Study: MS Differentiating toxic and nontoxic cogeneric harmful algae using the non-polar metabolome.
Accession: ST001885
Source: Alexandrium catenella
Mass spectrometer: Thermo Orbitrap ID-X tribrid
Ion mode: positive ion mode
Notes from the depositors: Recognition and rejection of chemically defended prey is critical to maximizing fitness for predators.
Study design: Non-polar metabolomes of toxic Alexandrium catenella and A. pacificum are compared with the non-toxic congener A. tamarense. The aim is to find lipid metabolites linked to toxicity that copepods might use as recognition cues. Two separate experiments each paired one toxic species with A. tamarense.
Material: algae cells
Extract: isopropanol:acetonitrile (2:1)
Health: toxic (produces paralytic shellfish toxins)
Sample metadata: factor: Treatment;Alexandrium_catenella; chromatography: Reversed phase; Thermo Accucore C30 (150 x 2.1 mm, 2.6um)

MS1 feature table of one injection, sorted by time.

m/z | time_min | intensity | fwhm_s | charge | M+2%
566.478 | 4.16 | 1.7e6 | 5 | 1 | 5
838.571 | 4.16 | 1.7e6 | 5 | 1 | -
949.568 | 4.16 | 6.0e5 | 4 | 1 | 24
667.526 | 4.17 | 1.5e6 | 5 | 1 | 10
684.552 | 4.17 | 1.3e6 | 4 | 1 | -
778.547 | 4.17 | 1.3e6 | 4 | 1 | -
891.563 | 4.17 | 6.7e5 | 4 | 1 | 17
754.631 | 4.17 | 5.1e5 | 6 | - | -
712.584 | 4.18 | 3.8e6 | 5 | 1 | -
800.528 | 4.18 | 2.1e6 | 4 | 1 | 13
689.508 | 4.19 | 4.6e6 | 6 | 1 | 10
790.538 | 4.19 | 1.9e6 | 4 | 1 | 14
930.645 | 4.20 | 1.6e6 | 4 | 1 | 20
958.677 | 4.20 | 1.6e6 | 4 | 1 | 24
1000.724 | 4.20 | 1.4e6 | 4 | 1 | 24
512.551 | 4.20 | 1.2e6 | 5 | 1 | -
1014.739 | 4.20 | 1.1e6 | 4 | 1 | 21
864.586 | 4.20 | 7.2e5 | 6 | 1 | 22
425.447 | 4.20 | 2.8e6 | 4 | 1 | -
526.567 | 4.20 | 9.0e5 | 4 | 1 | -
934.646 | 4.20 | 5.3e5 | 5 | 1 | -
935.601 | 4.20 | 4.7e5 | 4 | 1 | -
820.594 | 4.21 | 8.5e5 | 5 | 1 | -
628.494 | 4.21 | 4.6e5 | 5 | - | -
788.565 | 4.22 | 1.4e6 | 4 | 1 | 23
1134.839 | 4.22 | 5.3e5 | 4 | 1 | -
748.572 | 4.22 | 4.8e5 | 6 | 1 | -
764.544 | 4.23 | 1.4e6 | 5 | 1 | 13
630.509 | 4.25 | 7.2e5 | 6 | 1 | 12
1204.750 | 4.25 | 5.6e5 | 3 | 1 | 24
802.619 | 4.26 | 1.5e6 | 4 | 1 | 11
714.588 | 4.26 | 9.1e5 | 5 | 1 | 12
632.525 | 4.26 | 8.6e5 | 5 | 1 | 9
518.478 | 4.26 | 6.5e5 | 4 | 1 | -
1094.844 | 4.27 | 2.0e6 | 5 | 1 | 29
609.449 | 4.27 | 1.8e6 | 5 | 1 | 10
784.630 | 4.27 | 1.0e6 | 4 | 1 | 14
707.536 | 4.27 | 5.4e5 | 6 | - | -
775.533 | 4.28 | 2.9e6 | 4 | 1 | 12
798.609 | 4.28 | 5.9e5 | 4 | 1 | -
919.558 | 4.28 | 4.9e5 | 6 | - | -
832.593 | 4.29 | 4.3e5 | 4 | 2 | -
492.405 | 4.30 | 7.6e5 | 17 | - | -
405.213 | 4.30 | 6.8e5 | 44 | 1 | -
768.635 | 4.31 | 3.2e6 | 4 | 1 | 13
602.514 | 4.31 | 2.0e6 | 6 | 1 | 8
810.573 | 4.31 | 1.8e6 | 4 | 1 | 14
436.342 | 4.31 | 1.4e6 | 28 | 1 | -
827.599 | 4.31 | 1.0e6 | 4 | 1 | 18
554.478 | 4.31 | 8.9e5 | 4 | 1 | -
1260.767 | 4.31 | 8.8e5 | 7 | 1 | 32
584.504 | 4.31 | 8.2e5 | 5 | 1 | -
832.555 | 4.31 | 6.0e5 | 4 | 1 | 15
416.373 | 4.31 | 5.9e5 | 28 | - | -
970.682 | 4.31 | 5.5e5 | 3 | 1 | 18
956.719 | 4.31 | 4.4e5 | 6 | 1 | -
624.496 | 4.31 | 5.8e5 | 6 | 1 | -
413.266 | 4.32 | 5.5e5 | 10 | 1 | -
668.619 | 4.33 | 7.3e5 | 4 | 1 | -
657.481 | 4.34 | 7.5e5 | 4 | 1 | 9
680.557 | 4.35 | 1.4e6 | 6 | 1 | 10
722.605 | 4.36 | 1.1e6 | 5 | 1 | 9
635.499 | 4.37 | 9.0e5 | 6 | 1 | 8
736.620 | 4.37 | 5.4e5 | 5 | 1 | 18
478.389 | 4.38 | 1.4e6 | 17 | - | -
751.470 | 4.38 | 1.2e6 | 6 | 1 | 19
803.483 | 4.38 | 7.8e5 | 4 | - | -
757.552 | 4.39 | 1.9e6 | 5 | 1 | -
1448.003 | 4.39 | 1.5e6 | 4 | 1 | 51
935.553 | 4.39 | 1.2e6 | 4 | 1 | 20
713.514 | 4.39 | 1.1e6 | 4 | 1 | 14
800.588 | 4.39 | 9.1e5 | 4 | 1 | 19
385.274 | 4.39 | 8.5e5 | 4 | 1 | -
706.541 | 4.39 | 6.7e5 | 4 | 1 | -
800.619 | 4.39 | 6.0e5 | 4 | 1 | -
726.600 | 4.39 | 4.6e5 | 6 | 1 | 18
894.682 | 4.40 | 1.7e6 | 5 | 1 | 23
814.635 | 4.40 | 7.7e5 | 4 | 1 | 18
792.590 | 4.41 | 1.2e6 | 5 | 1 | 12
1114.792 | 4.41 | 5.3e5 | 5 | 1 | 27
844.666 | 4.41 | 4.5e5 | 3 | 1 | -
592.650 | 4.42 | 1.5e6 | 5 | 1 | 10
1297.955 | 4.42 | 8.6e5 | 6 | 1 | 59
1325.003 | 4.42 | 6.2e5 | 4 | 1 | 46
965.600 | 4.43 | 1.1e6 | 5 | 1 | -
608.525 | 4.43 | 1.2e6 | 5 | 1 | -
563.467 | 4.43 | 9.6e5 | 6 | 1 | -
635.572 | 4.43 | 8.1e5 | 4 | 1 | -
932.661 | 4.43 | 7.6e5 | 7 | 1 | -
545.456 | 4.43 | 7.6e5 | 5 | 1 | -
1002.739 | 4.43 | 6.7e5 | 4 | 1 | 24
656.540 | 4.43 | 6.4e5 | 4 | 1 | -
677.619 | 4.43 | 5.9e5 | 4 | 1 | -
1106.823 | 4.43 | 4.7e5 | 6 | 1 | 38
479.392 | 4.43 | 4.7e5 | 17 | - | -
670.556 | 4.43 | 4.2e5 | 4 | 1 | -
569.435 | 4.45 | 1.8e6 | 4 | 1 | 7
920.697 | 4.45 | 8.1e5 | 4 | 1 | 25
494.566 | 4.45 | 6.1e5 | 4 | 1 | -
749.533 | 4.46 | 1.6e6 | 4 | 1 | 10
369.352 | 4.46 | 1.3e6 | 6 | 1 | -
1147.909 | 4.46 | 1.3e6 | 5 | 1 | 29
1174.956 | 4.46 | 6.8e5 | 4 | 1 | 54
1180.021 | 4.46 | 6.2e5 | 3 | 1 | 41
786.573 | 4.46 | 5.6e5 | 4 | 1 | -
745.558 | 4.46 | 4.6e5 | 5 | 1 | -
904.581 | 4.46 | 4.3e5 | 3 | 1 | -
577.519 | 4.47 | 2.0e6 | 5 | 1 | 8
1176.886 | 4.47 | 7.2e5 | 6 | 1 | 32
612.496 | 4.48 | 4.6e6 | 4 | 1 | 6
825.549 | 4.48 | 3.5e6 | 3 | 1 | 13
603.535 | 4.48 | 3.2e6 | 5 | 1 | 7
775.549 | 4.48 | 2.8e6 | 5 | 1 | 11
771.573 | 4.48 | 2.8e6 | 4 | 1 | -
797.530 | 4.48 | 2.6e6 | 4 | 1 | 11
1098.715 | 4.48 | 2.4e6 | 5 | 1 | 22
771.515 | 4.48 | 1.2e6 | 5 | 1 | 12
788.589 | 4.48 | 1.0e6 | 6 | 1 | 13
692.559 | 4.48 | 7.6e5 | 4 | 1 | -
615.507 | 4.48 | 7.5e5 | 5 | - | -
1103.670 | 4.48 | 4.5e5 | 3 | 1 | -
851.564 | 4.49 | 2.6e6 | 3 | 1 | 20
656.525 | 4.49 | 1.1e6 | 3 | 1 | -
819.513 | 4.49 | 5.8e5 | 3 | 1 | -
1009.745 | 4.49 | 5.2e5 | 4 | 1 | -
820.607 | 4.49 | 4.2e5 | 6 | 1 | -
800.604 | 4.51 | 3.2e6 | 6 | 1 | 15
590.476 | 4.51 | 8.9e5 | 4 | 1 | -
1224.972 | 4.51 | 4.5e5 | 3 | 1 | -
1204.751 | 4.51 | 4.4e5 | 5 | 1 | -
609.449 | 4.52 | 3.7e6 | 4 | 1 | 7
657.520 | 4.52 | 7.4e5 | 7 | 1 | -
568.494 | 4.53 | 4.5e6 | 5 | 1 | 5
1221.924 | 4.53 | 2.1e6 | 4 | 1 | 38
651.439 | 4.53 | 1.7e6 | 7 | 1 | 14
668.525 | 4.53 | 7.2e5 | 5 | 1 | -
725.518 | 4.53 | 6.6e5 | 5 | - | -
569.456 | 4.53 | 5.3e5 | 2 | - | -
850.617 | 4.54 | 3.1e6 | 4 | 1 | 14
595.472 | 4.54 | 2.8e6 | 5 | 1 | 9
682.541 | 4.54 | 6.8e5 | 5 | 1 | -
587.467 | 4.54 | 5.9e5 | 4 | - | -
311.237 | 4.54 | 5.7e5 | 4 | - | -
773.577 | 4.54 | 5.6e5 | 7 | 1 | -
854.650 | 4.54 | 5.1e5 | 4 | - | -
750.586 | 4.54 | 4.7e5 | 4 | - | -
1463.092 | 4.54 | 4.5e5 | 4 | 1 | 63
1009.626 | 4.54 | 4.4e5 | 5 | 1 | -
864.587 | 4.54 | 4.3e5 | 3 | 1 | -
285.242 | 4.55 | 3.3e6 | 5 | 1 | -
720.562 | 4.55 | 2.8e6 | 4 | 1 | 9
814.619 | 4.55 | 1.1e6 | 6 | 1 | 18
385.274 | 4.55 | 8.6e5 | 4 | - | -
848.588 | 4.55 | 6.6e5 | 4 | 1 | -
786.588 | 4.55 | 6.4e5 | 4 | - | -
173.448 | 4.55 | 5.7e5 | 6 | - | -
1060.802 | 4.55 | 9.7e5 | 5 | 1 | 35
371.316 | 4.55 | 8.1e5 | 46 | - | -
313.274 | 4.55 | 5.1e5 | 6 | - | -
173.449 | 4.55 | 4.9e5 | 7 | - | -
674.516 | 4.55 | 4.8e5 | 7 | 1 | -
660.577 | 4.56 | 6.6e5 | 4 | 1 | -
691.523 | 4.56 | 6.1e5 | 6 | - | -
1102.849 | 4.56 | 5.9e5 | 4 | 1 | -
391.284 | 4.57 | 2.1e6 | 44 | 1 | -
425.455 | 4.57 | 1.7e6 | 4 | 1 | -
737.623 | 4.57 | 6.8e5 | 2 | - | -
703.452 | 4.57 | 6.0e5 | 7 | - | -
1242.985 | 4.57 | 5.1e5 | 6 | 1 | 41
1072.307 | 4.57 | 4.5e5 | 4 | 1 | 29
649.515 | 4.59 | 4.0e6 | 6 | 1 | 8
756.599 | 4.59 | 1.7e6 | 4 | 1 | 11
666.542 | 4.59 | 8.5e5 | 5 | 1 | -
339.289 | 4.59 | 8.3e5 | 4 | 1 | -
593.525 | 4.60 | 2.6e6 | 5 | 1 | 8
774.609 | 4.60 | 1.9e6 | 4 | 1 | 14
671.497 | 4.60 | 1.4e6 | 6 | 1 | 10
610.184 | 4.60 | 1.0e6 | 4 | 1 | 23
667.598 | 4.60 | 7.3e5 | 6 | 1 | -
511.556 | 4.60 | 4.9e5 | 6 | - | -
694.573 | 4.61 | 4.2e6 | 6 | 1 | 11
750.636 | 4.61 | 1.1e6 | 5 | 1 | -
905.698 | 4.61 | 9.9e5 | 4 | 1 | 29
1364.008 | 4.61 | 6.2e5 | 4 | 1 | 43
780.635 | 4.61 | 4.9e5 | 7 | 1 | -
625.552 | 4.62 | 5.1e5 | 6 | 1 | -
656.525 | 4.63 | 3.5e6 | 5 | 1 | 7
754.619 | 4.63 | 2.6e6 | 4 | 1 | 13
736.620 | 4.63 | 2.4e6 | 6 | 1 | 13
638.583 | 4.63 | 2.0e6 | 5 | 1 | -
615.507 | 4.63 | 1.3e6 | 5 | 1 | 9
661.480 | 4.63 | 7.8e5 | 5 | 1 | -
1134.641 | 4.63 | 4.5e5 | 4 | 1 | 32
756.556 | 4.64 | 1.7e6 | 5 | 1 | 15
680.630 | 4.64 | 9.0e5 | 5 | 1 | -
684.556 | 4.64 | 5.7e5 | 6 | 1 | -
768.635 | 4.64 | 5.3e5 | 4 | 1 | -
797.589 | 4.65 | 1.6e6 | 4 | 1 | 11
772.594 | 4.65 | 1.6e6 | 6 | 1 | -
806.614 | 4.65 | 6.2e5 | 5 | 1 | 12
784.588 | 4.66 | 5.6e5 | 5 | 1 | -
632.525 | 4.66 | 4.3e5 | 12 | 1 | -
732.556 | 4.67 | 4.6e6 | 5 | 1 | 14
760.588 | 4.67 | 1.5e6 | 4 | 1 | 16
737.512 | 4.67 | 1.3e6 | 4 | 1 | 16
958.734 | 4.67 | 7.0e5 | 7 | 1 | 19
550.629 | 4.68 | 4.5e6 | 4 | 1 | 10
450.467 | 4.68 | 1.5e6 | 4 | 1 | 6
1042.792 | 4.68 | 6.2e5 | 5 | 1 | 20
649.588 | 4.70 | 3.2e6 | 4 | 1 | 8
691.635 | 4.70 | 1.8e6 | 4 | 1 | 10
762.573 | 4.70 | 1.2e6 | 4 | 1 | -
705.651 | 4.70 | 1.1e6 | 4 | 1 | 11
1208.053 | 4.70 | 7.5e5 | 3 | 1 | 45
1232.782 | 4.70 | 6.6e5 | 4 | 1 | 34
942.739 | 4.70 | 5.3e5 | 7 | - | -
1054.653 | 4.71 | 3.8e6 | 6 | 1 | 26
1138.956 | 4.71 | 1.7e6 | 4 | 1 | 36
1230.034 | 4.71 | 7.9e5 | 4 | 1 | 39
535.433 | 4.72 | 3.1e6 | 4 | 1 | 6
1047.877 | 4.72 | 2.3e6 | 4 | 1 | 28
958.677 | 4.72 | 5.7e5 | 5 | 1 | 17
413.266 | 4.72 | 5.5e5 | 9 | - | -
949.605 | 4.72 | 4.9e5 | 4 | 1 | 27
986.708 | 4.72 | 4.5e5 | 7 | 1 | 28
530.478 | 4.73 | 7.9e5 | 4 | 1 | -
499.539 | 4.73 | 5.3e5 | 2 | - | -
780.576 | 4.73 | 4.9e5 | 6 | 1 | -
1028.755 | 4.74 | 5.7e5 | 6 | - | -
987.904 | 4.75 | 8.2e5 | 3 | 1 | 20
556.605 | 4.75 | 7.4e5 | 3 | - | -
1156.838 | 4.75 | 6.5e5 | 4 | 1 | 31
475.460 | 4.77 | 2.0e6 | 5 | 1 | 5
843.755 | 4.77 | 7.1e5 | 6 | - | -
498.536 | 4.78 | 3.2e6 | 5 | 1 | 5
993.053 | 4.78 | 1.3e6 | 3 | 1 | 27
526.567 | 4.78 | 1.1e6 | 5 | 1 | -
788.588 | 4.78 | 1.1e6 | 6 | 1 | -
710.572 | 4.78 | 7.8e5 | 4 | 1 | -
568.614 | 4.78 | 4.7e5 | 3 | 1 | -
687.496 | 4.78 | 1.8e6 | 4 | 1 | 10
497.515 | 4.78 | 1.1e6 | 5 | 1 | -
880.666 | 4.78 | 9.9e5 | 6 | 1 | -
806.591 | 4.78 | 8.3e5 | 4 | 1 | -
814.604 | 4.78 | 6.7e5 | 6 | 1 | -
1007.069 | 4.78 | 4.6e5 | 3 | 1 | -
773.597 | 4.78 | 4.2e5 | 4 | - | -
611.465 | 4.79 | 1.4e6 | 4 | 1 | -
606.509 | 4.80 | 3.2e6 | 5 | 1 | 9
1203.029 | 4.80 | 9.6e5 | 3 | 1 | 36
1102.849 | 4.80 | 8.0e5 | 4 | 1 | -
936.662 | 4.81 | 6.7e5 | 4 | - | -
566.598 | 4.81 | 5.2e5 | 5 | 1 | -
924.692 | 4.81 | 4.9e5 | 3 | 1 | -
1137.907 | 4.81 | 4.7e5 | 3 | 1 | -
616.551 | 4.81 | 4.5e5 | 3 | - | -
1583.145 | 4.82 | 2.3e6 | 4 | 1 | 66
738.550 | 4.82 | 8.3e5 | 7 | - | -
580.614 | 4.82 | 5.6e5 | 4 | - | -
1349.942 | 4.82 | 4.8e5 | 3 | 1 | -
479.494 | 4.83 | 2.8e6 | 6 | 1 | -
1040.682 | 4.83 | 1.0e6 | 4 | 1 | 18
1273.912 | 4.83 | 7.2e5 | 4 | 1 | -
1779.374 | 4.83 | 5.3e5 | 3 | - | -
1141.940 | 4.84 | 2.0e6 | 3 | 1 | 21
1294.972 | 4.84 | 1.6e6 | 4 | 1 | -
615.498 | 4.84 | 4.7e5 | 3 | - | -
1347.882 | 4.85 | 4.4e6 | 4 | 1 | 45
1398.989 | 4.85 | 1.7e6 | 6 | 1 | 70
711.521 | 4.85 | 1.3e6 | 7 | - | -
1369.938 | 4.85 | 1.2e6 | 4 | - | -
637.480 | 4.85 | 1.0e6 | 7 | 1 | -
792.606 | 4.85 | 8.8e5 | 6 | 1 | -
607.391 | 4.85 | 5.7e5 | 5 | - | -
722.510 | 4.85 | 5.3e5 | 6 | 1 | -
607.541 | 4.85 | 5.3e5 | 3 | - | -
707.491 | 4.86 | 3.2e6 | 7 | - | -
1299.927 | 4.86 | 1.7e6 | 4 | 1 | 44
173.449 | 4.86 | 8.8e5 | 6 | - | -
791.549 | 4.86 | 5.6e5 | 5 | - | -
1384.974 | 4.86 | 5.3e5 | 4 | 1 | 54
1325.901 | 4.87 | 6.6e5 | 4 | 1 | 50
808.630 | 4.87 | 6.5e5 | 3 | 1 | -
173.448 | 4.87 | 6.2e5 | 6 | - | -
737.547 | 4.88 | 2.7e6 | 7 | - | -
722.527 | 4.88 | 1.5e6 | 7 | 1 | -
706.496 | 4.88 | 6.0e5 | 6 | 1 | -
721.507 | 4.89 | 7.9e5 | 7 | - | -
607.541 | 4.90 | 8.3e5 | 5 | - | -
758.572 | 4.90 | 6.6e5 | 4 | 1 | -
1162.870 | 4.93 | 8.9e5 | 5 | 1 | -
629.523 | 4.93 | 5.7e5 | 4 | - | -
964.666 | 4.94 | 1.2e6 | 16 | 1 | -
984.692 | 4.95 | 6.3e5 | 5 | 1 | 21
1054.771 | 4.96 | 6.1e5 | 5 | 1 | 36
1068.786 | 4.96 | 5.3e5 | 4 | 1 | 30
786.609 | 4.98 | 2.0e6 | 4 | 1 | 12
582.509 | 4.98 | 1.0e6 | 6 | 1 | 7
587.465 | 4.98 | 5.7e5 | 6 | 1 | 8
791.564 | 4.98 | 4.5e5 | 4 | 1 | -
478.389 | 4.99 | 1.5e6 | 18 | 1 | -
492.405 | 4.99 | 7.5e5 | 19 | - | -
479.493 | 5.00 | 2.0e6 | 5 | 1 | 6
566.598 | 5.00 | 1.7e6 | 5 | 1 | 8
580.614 | 5.00 | 1.1e6 | 5 | 1 | 8
682.541 | 5.01 | 1.0e6 | 6 | 1 | -
770.651 | 5.01 | 9.1e5 | 5 | 1 | 11
656.525 | 5.01 | 7.0e5 | 6 | 1 | 11
992.697 | 5.02 | 7.1e5 | 12 | 1 | 23
413.266 | 5.03 | 6.8e5 | 20 | 1 | -
969.622 | 5.03 | 6.5e5 | 11 | 1 | 24
953.627 | 5.04 | 4.6e5 | 16 | 1 | 25
802.604 | 5.06 | 1.5e6 | 6 | 1 | 13
976.702 | 5.06 | 4.9e5 | 17 | 1 | 22
632.525 | 5.08 | 4.2e6 | 6 | 1 | 10
660.556 | 5.08 | 6.7e5 | 4 | 1 | 10
637.480 | 5.09 | 1.8e6 | 5 | 1 | 9
1056.807 | 5.10 | 5.3e5 | 5 | 1 | 24
436.342 | 5.11 | 1.6e6 | 19 | 1 | -
696.650 | 5.11 | 4.5e5 | 4 | 1 | 10
416.373 | 5.12 | 6.1e5 | 19 | - | -
828.620 | 5.13 | 8.9e5 | 5 | 1 | -
658.541 | 5.14 | 4.1e6 | 5 | 1 | 9
663.496 | 5.14 | 1.1e6 | 6 | 1 | 13
572.525 | 5.14 | 4.8e5 | 4 | 1 | -
686.572 | 5.15 | 7.0e5 | 4 | 1 | 7
684.203 | 5.16 | 3.1e6 | 4 | 1 | 28
620.682 | 5.16 | 6.8e5 | 6 | 1 | 12
946.655 | 5.16 | 5.1e5 | 11 | - | -
606.546 | 5.16 | 4.5e5 | 7 | 1 | -
974.687 | 5.16 | 4.2e5 | 10 | 1 | -
708.512 | 5.18 | 8.3e5 | 5 | 1 | 16
663.454 | 5.18 | 8.0e5 | 6 | 1 | 12
784.588 | 5.18 | 5.1e5 | 5 | 1 | -
1139.809 | 5.20 | 6.4e5 | 3 | 1 | 33
954.739 | 5.20 | 4.5e5 | 4 | 1 | 17
869.590 | 5.22 | 4.9e5 | 12 | 1 | -
582.593 | 5.23 | 1.1e6 | 5 | 1 | -
892.666 | 5.23 | 6.4e5 | 12 | - | -
624.640 | 5.24 | 1.9e6 | 6 | 1 | 10
926.707 | 5.24 | 8.0e5 | 6 | 1 | -
537.535 | 5.25 | 2.7e6 | 5 | 1 | 7
638.656 | 5.25 | 1.5e6 | 6 | 1 | -
1134.854 | 5.25 | 6.4e5 | 5 | 1 | 32
1094.802 | 5.25 | 4.6e5 | 4 | - | -
1068.669 | 5.25 | 9.8e5 | 4 | 1 | -
1519.155 | 5.25 | 9.5e5 | 3 | 1 | 51
1080.786 | 5.25 | 6.5e5 | 5 | 1 | 45
970.632 | 5.25 | 4.3e5 | 6 | 1 | -
1199.016 | 5.26 | 5.4e5 | 3 | 1 | -
1203.971 | 5.27 | 3.8e6 | 4 | 1 | 31
591.498 | 5.27 | 2.8e6 | 4 | 1 | 12
799.604 | 5.27 | 2.4e6 | 4 | 1 | 14
573.488 | 5.27 | 2.4e6 | 4 | 1 | 9
794.591 | 5.27 | 2.1e6 | 5 | 1 | 9
636.556 | 5.27 | 1.6e6 | 4 | 1 | -
1056.807 | 5.27 | 1.6e6 | 4 | 1 | 33
1010.708 | 5.27 | 1.3e6 | 4 | 1 | 20
966.682 | 5.27 | 7.8e5 | 22 | 1 | -
313.274 | 5.27 | 6.5e5 | 4 | 1 | -
1837.193 | 5.27 | 6.5e5 | 4 | 1 | 108
977.600 | 5.27 | 6.4e5 | 5 | 1 | -
522.597 | 5.27 | 6.3e5 | 4 | - | -
173.449 | 5.27 | 5.7e5 | 4 | - | -
629.454 | 5.27 | 5.4e5 | 7 | 1 | -
720.590 | 5.28 | 2.5e6 | 4 | 1 | 13
864.635 | 5.28 | 1.3e6 | 8 | 1 | 20
173.448 | 5.28 | 5.4e5 | 5 | - | -
1815.212 | 5.29 | 2.6e6 | 4 | 1 | 93
1500.029 | 5.29 | 8.3e5 | 4 | 1 | 58
335.258 | 5.29 | 4.7e5 | 4 | - | -
1522.011 | 5.30 | 2.3e6 | 4 | 1 | 66
894.529 | 5.30 | 9.9e5 | 4 | 1 | -
1818.067 | 5.31 | 2.4e6 | 4 | 1 | -
954.595 | 5.31 | 1.4e6 | 5 | 1 | 23
532.440 | 5.31 | 6.9e5 | 4 | 1 | -
1545.087 | 5.31 | 5.9e5 | 4 | 1 | 87
1010.658 | 5.32 | 4.5e6 | 5 | 1 | 24
1088.834 | 5.32 | 1.9e6 | 4 | 1 | 29
1548.026 | 5.32 | 5.8e5 | 3 | 1 | 55
1840.049 | 5.32 | 4.3e5 | 4 | 1 | -
912.538 | 5.33 | 4.2e6 | 5 | - | -
999.643 | 5.33 | 5.8e5 | 7 | 1 | -
982.627 | 5.33 | 4.6e5 | 6 | 1 | -
1114.849 | 5.34 | 5.9e5 | 6 | 1 | -
639.496 | 5.34 | 5.0e5 | 6 | 1 | -
560.471 | 5.34 | 4.8e5 | 4 | 1 | -
1068.713 | 5.35 | 5.6e5 | 5 | 1 | -
1572.026 | 5.36 | 7.4e5 | 3 | 1 | 67
952.724 | 5.37 | 8.1e5 | 4 | 1 | 16
760.588 | 5.37 | 6.1e5 | 6 | 1 | 19
994.771 | 5.37 | 5.3e5 | 5 | 1 | -
1376.882 | 5.37 | 5.1e5 | 5 | 1 | 39
929.648 | 5.37 | 4.3e5 | 4 | 1 | -
714.521 | 5.38 | 9.5e5 | 4 | 1 | -
564.535 | 5.38 | 5.5e5 | 4 | 1 | -
748.594 | 5.38 | 5.5e5 | 7 | 1 | -
731.484 | 5.38 | 5.1e5 | 4 | 1 | -
685.551 | 5.38 | 4.9e5 | 3 | - | -
526.519 | 5.39 | 1.1e6 | 4 | 1 | -
